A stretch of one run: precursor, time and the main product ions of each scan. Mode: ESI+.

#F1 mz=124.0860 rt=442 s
S [>40%]: 124.0864. W [<10%]: 106.0681.

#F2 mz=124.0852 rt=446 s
S [>40%]: 124.0868. M [10-40%]: 106.0693. W [<10%]: 79.0525 83.0558 120.9499.

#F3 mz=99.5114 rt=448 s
S [>40%]: 97.0059. M [10-40%]: 89.5030 97.1478 97.5127 99.5117.

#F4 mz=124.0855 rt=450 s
S [>40%]: 124.0872. M [10-40%]: 123.0887. W [<10%]: 124.1153.

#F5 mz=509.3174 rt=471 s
S [>40%]: 509.3149. W [<10%]: 140.0652 166.9813 174.0079 184.8681 184.8927 205.9872 225.1541 251.1296 421.0110 424.9810 481.8071 490.3590 490.3860 507.1974 507.3038.

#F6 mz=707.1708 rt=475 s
S [>40%]: 707.1685. W [<10%]: 149.0424 167.0552 223.0573 224.0603 225.0435 226.0417 227.0405 298.0810 299.0609 300.0573 301.0562 355.0631 356.0746 357.0728 360.0341 361.0345 371.1001 372.0949 373.1008 431.0864 447.1205.

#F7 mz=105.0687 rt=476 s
S [>40%]: 105.0673. M [10-40%]: 80.0548.

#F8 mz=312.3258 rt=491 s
S [>40%]: 312.3261. M [10-40%]: 143.1758. W [<10%]: 81.0687 83.0864 91.0520 114.0504 184.0358 217.1347 242.8550 247.2434 265.2525 268.2967 293.0251 294.3039 310.2758 310.3158.

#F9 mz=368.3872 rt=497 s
S [>40%]: 368.3866. M [10-40%]: 110.0743 130.0677 162.9077 206.9699. W [<10%]: 80.9468 165.1646 188.0611 201.0807 217.8473 232.0502 256.2434 256.2743 257.2732 270.2672 272.1026 294.3139 300.8993 312.3260 326.3397 349.3398 366.1418.

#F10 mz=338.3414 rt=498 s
S [>40%]: 338.3434. M [10-40%]: 86.0569 123.1121 303.3007. W [<10%]: 83.0868 95.0899 111.1159 114.0930 125.1300 128.1066 136.0831 142.1231 156.1429 169.1652 183.1006 184.9023 198.1564 221.0052 226.1963 236.8759 321.3177 336.3157.

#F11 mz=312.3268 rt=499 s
S [>40%]: 312.3275. M [10-40%]: 184.8879 197.1181 268.3006 275.2709 294.7304 310.1603. W [<10%]: 82.9468 97.0947 108.0453 143.0632 154.0660 162.9917 170.9578 244.8440 256.0764 307.9836.

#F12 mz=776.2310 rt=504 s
S [>40%]: 225.0424 299.0612 355.0671 371.1015. M [10-40%]: 223.0623 224.0553 226.0421 267.0001 268.9787 281.0492 285.0078 297.0869 300.0585 341.0167 356.0737 359.0277 372.1024 373.0954 429.0925 445.1172 446.1172 447.1161.

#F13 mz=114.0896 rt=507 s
S [>40%]: 100.0056 108.0108 114.0898. M [10-40%]: 81.9975 90.0004 90.9974 99.0074 103.0091 109.0083 111.0160 112.0141. W [<10%]: 88.9430 106.9474 110.9585.

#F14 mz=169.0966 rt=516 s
S [>40%]: 169.0986. M [10-40%]: 140.1271. W [<10%]: 98.0585 99.0539 107.0842.

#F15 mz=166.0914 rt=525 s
S [>40%]: 120.0798. M [10-40%]: 95.0628 112.1085 118.0652 121.0845 123.0927 124.0888 125.0769 126.0518 131.0634 139.1216 148.0874 149.0789. W [<10%]: 93.0575 149.1037 150.1020 151.0959.

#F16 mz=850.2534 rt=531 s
S [>40%]: 225.0439 299.0606 355.0692 371.0998 372.1034 445.1179. M [10-40%]: 167.0548 223.0622 226.0414 281.0519 285.0103 297.0781 300.0639 301.0626 356.0688 357.0655 359.0360 373.0969 429.0889 446.1216 503.1073. W [<10%]: 447.1091.

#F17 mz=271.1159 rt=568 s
S [>40%]: 271.1139. M [10-40%]: 148.0845 183.1483 211.1501. W [<10%]: 107.0848 130.0499 138.0382 138.1289 162.0905 186.1017 195.1304 197.1328 254.0790 254.2480 269.2045.

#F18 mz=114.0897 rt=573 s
S [>40%]: 114.0893. M [10-40%]: 99.0038.

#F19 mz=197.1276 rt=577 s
S [>40%]: 197.1296. M [10-40%]: 120.0798 169.1313. W [<10%]: 95.0833 99.0757 140.0690 150.1009 154.0697 154.1042 177.0769.

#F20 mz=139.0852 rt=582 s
S [>40%]: 139.0838. M [10-40%]: 97.0567 116.9700 121.0616. W [<10%]: 110.0837 111.0898 123.0506.

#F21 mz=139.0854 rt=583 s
S [>40%]: 139.0835. M [10-40%]: 121.0741. W [<10%]: 109.0481 111.0896 123.0655.

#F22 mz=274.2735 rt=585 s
S [>40%]: 88.0733 175.1001 236.1220 256.2549 258.1349 272.2564. M [10-40%]: 163.1372 194.0406 202.0779 203.0471 233.1281.

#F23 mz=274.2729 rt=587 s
S [>40%]: 274.2755. W [<10%]: 102.0890 107.0857 165.0632 183.1009 194.1575 230.2383 240.2597 243.0763 256.1885.

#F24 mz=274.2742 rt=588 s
S [>40%]: 274.2755. W [<10%]: 84.0803 88.0701 91.0567 107.0913 160.0364 167.1406 233.1257 235.0822 255.2473 256.2642 257.1473 257.2728.

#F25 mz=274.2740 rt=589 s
S [>40%]: 274.2753. M [10-40%]: 256.2581. W [<10%]: 106.0738 106.9486 108.0891 185.0952 189.1158 205.0760 260.1093.

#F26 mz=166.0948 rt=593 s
S [>40%]: 120.0795 124.0841 166.0927. M [10-40%]: 107.0864 147.0897 148.1010 149.0832. W [<10%]: 95.0594 97.0915 98.9154 121.0845 125.0852 126.0767 126.1146 139.1175 149.0607.

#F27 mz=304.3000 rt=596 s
S [>40%]: 304.3016. M [10-40%]: 91.0538 212.2272. W [<10%]: 87.0876 90.9759 91.0368 92.0610 137.0602 189.0089 212.2617 245.1261 302.3188.

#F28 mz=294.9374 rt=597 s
S [>40%]: 90.9756. M [10-40%]: 121.0638 125.9700 136.0703 158.9623 173.1064 175.1194 226.9525 233.1297 237.2604 254.2814 255.2908. W [<10%]: 91.0518 252.2646 276.1740.

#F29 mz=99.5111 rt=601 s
S [>40%]: 88.0037 97.0085. M [10-40%]: 98.0059. W [<10%]: 88.9994.

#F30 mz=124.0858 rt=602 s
S [>40%]: 101.9480 115.9606 116.9700 124.0837. M [10-40%]: 84.9575 102.9549 111.9449. W [<10%]: 74.9362 92.9441 97.0711 102.9720 119.9582 120.9701.

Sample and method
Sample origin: Raoultella ornithinolytica
Acquired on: maXis 4G
Preparation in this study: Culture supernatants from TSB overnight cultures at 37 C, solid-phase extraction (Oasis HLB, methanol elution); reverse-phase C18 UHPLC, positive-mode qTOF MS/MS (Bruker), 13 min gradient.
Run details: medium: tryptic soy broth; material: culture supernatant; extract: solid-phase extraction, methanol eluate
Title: AMG Bloom Attack
